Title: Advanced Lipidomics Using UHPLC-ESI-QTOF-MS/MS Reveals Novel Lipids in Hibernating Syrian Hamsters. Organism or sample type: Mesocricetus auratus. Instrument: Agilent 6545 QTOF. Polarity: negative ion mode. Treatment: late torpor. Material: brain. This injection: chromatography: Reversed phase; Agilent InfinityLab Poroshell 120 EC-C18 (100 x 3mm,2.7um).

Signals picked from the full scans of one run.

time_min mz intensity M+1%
8.31 170.832 1.3e3 -
8.32 468.281 2.2e3 -
8.32 146.968 1.1e3 -
8.32 120.039 1.1e3 -
8.32 675.021 8.2e2 -
8.33 228.938 1.4e3 -
8.34 149.978 2.0e3 -
8.34 143.991 1.2e3 -
8.34 183.004 1.1e3 -
8.34 168.836 9.3e2 -
8.34 1006.009 1.2e3 -
8.34 806.581 1.2e3 -
8.34 848.551 1.2e3 46
8.35 387.025 2.7e3 15
8.35 176.948 1.2e3 -
8.35 429.013 1.2e3 -
8.36 347.010 2.4e3 -
8.36 511.016 2.0e3 -
8.36 715.972 1.7e3 -
8.36 968.586 1.2e3 -
8.38 878.601 4.6e3 59
8.38 788.525 2.0e3 -
8.38 913.579 1.3e3 60
8.39 182.970 9.4e2 -
8.39 823.530 1.6e3 39
8.39 904.527 1.4e3 44
8.40 860.591 3.3e3 55
8.41 789.527 1.1e3 -
8.42 822.526 2.5e3 -
8.42 443.259 1.2e3 -
8.42 482.428 1.1e3 -
8.42 132.922 8.6e2 -
8.43 768.553 1.6e3 49
8.43 792.552 1.5e3 64
8.43 968.605 1.1e3 59
8.44 171.102 1.4e3 -
8.44 482.297 8.9e2 -
8.44 509.374 8.1e2 -
8.44 992.521 4.4e3 -
8.44 832.500 1.1e3 -
